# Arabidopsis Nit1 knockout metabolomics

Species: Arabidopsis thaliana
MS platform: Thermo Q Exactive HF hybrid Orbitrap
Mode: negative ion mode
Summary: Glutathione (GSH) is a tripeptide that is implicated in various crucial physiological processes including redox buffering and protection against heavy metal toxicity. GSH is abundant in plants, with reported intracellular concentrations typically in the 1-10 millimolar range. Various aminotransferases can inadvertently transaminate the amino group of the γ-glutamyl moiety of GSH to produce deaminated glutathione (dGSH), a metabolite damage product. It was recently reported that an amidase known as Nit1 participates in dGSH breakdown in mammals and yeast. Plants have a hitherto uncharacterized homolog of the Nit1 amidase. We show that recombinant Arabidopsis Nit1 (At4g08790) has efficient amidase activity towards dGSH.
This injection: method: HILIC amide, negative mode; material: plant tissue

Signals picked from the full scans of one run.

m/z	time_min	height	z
167.836	1.67	6.6e5	-
171.831	1.67	3.5e5	-
103.039	1.68	4.7e6	1
175.024	1.68	2.0e6	1
159.065	1.68	1.8e6	1
297.138	1.68	1.1e6	1
73.028	1.68	5.3e5	-
99.008	1.68	4.9e5	-
171.011	1.68	3.8e5	1
294.047	1.68	2.8e5	1
115.003	1.69	2.3e6	1
196.025	1.69	1.2e6	1
267.028	1.69	9.1e5	1
71.013	1.69	4.9e5	-
93.045	1.69	3.2e5	1
137.035	1.70	2.5e6	-
207.051	1.71	5.1e5	1
260.057	1.72	3.1e5	1
100.932	1.73	2.0e6	-
211.988	1.73	9.5e5	1
320.078	1.73	6.1e5	1
116.927	1.73	5.2e5	-
145.013	1.73	4.2e5	1
99.008	1.73	5.4e5	-
257.819	1.76	4.1e5	-
61.987	1.77	3.8e6	-
103.039	1.77	2.6e6	1
115.920	1.77	5.5e5	-
323.135	1.77	5.4e5	1
255.822	1.77	4.3e5	-
551.178	1.79	1.1e6	1
160.841	1.79	6.2e5	-
144.922	1.79	5.8e5	-
389.125	1.79	4.7e5	1
210.983	1.79	3.7e5	-
208.985	1.80	1.2e6	-
115.920	1.81	4.9e5	-
171.065	1.81	4.2e5	1
239.031	1.81	3.4e5	1
61.987	1.83	3.9e6	-
99.008	1.83	7.3e5	1
161.045	1.83	6.5e5	1
237.061	1.83	4.9e5	1
159.029	1.83	4.0e5	1
110.957	1.83	3.7e5	-
191.056	1.83	3.6e5	-
219.014	1.84	2.3e6	-
142.998	1.84	7.0e5	1
162.838	1.84	5.7e5	-
227.033	1.84	3.5e5	1
241.012	1.84	3.3e5	1
61.987	1.85	3.2e6	-
99.008	1.85	6.0e5	1
61.987	1.86	3.2e6	-
111.008	1.86	4.3e5	-
166.050	1.87	4.8e5	1
110.975	1.88	1.3e6	-
101.023	1.88	3.4e5	-
165.018	1.89	8.8e5	1
115.003	1.89	7.2e5	-
61.987	1.90	4.7e6	-
147.029	1.90	1.5e6	1
132.867	1.90	1.2e6	-
183.006	1.90	1.1e6	1
129.018	1.90	2.7e6	1
193.035	1.91	1.5e6	1
187.860	1.91	7.8e5	-
189.857	1.91	4.7e5	-
132.867	1.92	1.5e6	-
309.119	1.92	1.1e6	1
789.263	1.92	7.6e5	1
326.110	1.92	5.6e5	1
415.198	1.92	4.9e5	1
214.880	1.93	1.6e6	1
236.005	1.93	1.5e6	-
99.008	1.93	5.1e5	-
432.188	1.93	2.7e5	1
221.874	1.95	4.5e5	-
364.115	1.95	1.7e6	1
301.120	1.95	9.9e5	1
294.047	1.95	5.8e5	1
248.922	1.95	3.7e5	-
444.079	1.95	3.7e5	1
134.894	1.95	3.2e5	-
223.872	1.95	3.2e5	-
381.083	1.95	2.8e5	-
91.002	1.96	1.7e6	-
210.025	1.98	8.5e5	-
852.259	1.99	2.1e6	1
128.034	1.99	1.6e6	-
460.074	1.99	3.6e5	-
254.015	1.99	3.6e5	-
145.050	2.04	5.2e5	-
120.034	2.04	4.3e5	-
360.094	2.04	4.3e5	-
120.037	2.05	2.7e5	-
124.983	2.07	5.4e5	-
432.188	2.08	3.4e6	1
151.006	2.08	9.2e5	-
62.583	2.08	3.3e5	-
242.899	2.09	2.7e5	-
61.399	2.11	3.9e5	-
430.172	2.12	6.9e5	1
398.110	2.12	4.6e5	-
239.092	2.13	6.2e5	-
446.131	2.13	4.9e5	-
62.587	2.15	7.5e5	-
448.147	2.15	6.7e5	-
431.192	2.16	3.3e6	-
112.048	2.16	5.0e5	-
112.046	2.18	1.2e6	-
91.002	2.18	1.1e6	-
329.088	2.18	4.6e5	-
303.887	2.18	3.5e5	-
237.036	2.19	2.8e6	-
147.029	2.19	2.0e6	-
359.078	2.19	1.1e6	-
587.247	2.19	6.4e5	-
282.902	2.19	5.1e5	-
815.499	2.19	4.9e5	-
189.040	2.19	3.3e5	-
248.894	2.20	3.5e6	-
188.903	2.20	2.4e6	-
161.884	2.20	1.9e6	-
115.920	2.20	4.3e5	-
155.873	2.20	3.7e5	-
159.886	2.21	3.4e6	-
250.892	2.21	1.7e6	-
89.023	2.21	4.6e5	-
420.152	2.24	3.6e6	1
410.167	2.24	7.8e5	-
381.083	2.24	7.2e5	-
444.078	2.24	6.8e5	-
163.881	2.24	4.1e5	-
248.922	2.24	3.1e5	-
446.167	2.25	7.5e5	-
61.395	2.27	1.2e6	-
282.902	2.27	6.1e5	-
87.007	2.28	2.5e6	-
162.913	2.28	6.2e5	-
396.105	2.31	3.8e6	1
263.016	2.31	3.1e6	-
448.110	2.31	2.9e6	1
84.008	2.31	1.6e6	-
124.983	2.31	1.4e6	-
147.029	2.31	1.4e6	-
200.020	2.31	1.4e6	-
254.015	2.31	5.1e5	-
99.008	2.32	5.5e5	-
126.019	2.32	4.1e5	-
62.588	2.34	1.1e6	-
304.079	2.35	2.9e6	-
265.912	2.35	1.4e6	-
424.137	2.35	1.2e6	-
241.911	2.35	1.0e6	-
182.045	2.35	9.5e5	-
240.902	2.35	8.8e5	-
162.913	2.35	7.0e5	-
213.916	2.35	6.4e5	-
412.082	2.35	6.1e5	-
115.920	2.35	5.6e5	-
295.042	2.35	5.5e5	-
144.922	2.35	4.4e5	-
406.099	2.36	4.3e5	-
293.167	2.37	5.6e5	-
62.587	2.38	1.3e6	-
61.395	2.38	1.3e6	-
61.395	2.40	1.3e6	-
247.892	2.40	4.1e5	-
103.919	2.46	4.8e5	-
308.009	2.48	4.8e5	-
116.927	2.49	5.8e5	-
425.069	2.50	2.0e6	-
432.188	2.50	1.2e6	-
295.042	2.50	5.5e5	-
482.141	2.50	5.1e5	-
286.897	2.50	4.7e5	-
361.089	2.50	4.5e5	-
162.913	2.51	5.3e5	-
346.078	2.54	1.6e6	-
304.079	2.54	9.0e5	-
241.892	2.54	3.0e5	-
62.588	2.56	1.6e6	-
61.395	2.56	1.6e6	-
336.057	2.56	9.7e5	-
353.161	2.56	5.2e5	-
415.100	2.57	9.8e5	-
116.927	2.57	5.8e5	-
269.907	2.59	1.9e6	-
450.188	2.59	1.0e6	-
258.048	2.59	5.5e5	-
173.008	2.60	1.1e6	-
282.902	2.60	7.6e5	-
62.587	2.60	1.9e6	-
61.395	2.60	1.6e6	-
432.188	2.62	1.3e6	-
129.018	2.62	5.3e5	-
265.912	2.63	1.2e6	-
420.151	2.63	9.4e5	-
362.073	2.65	1.4e6	-
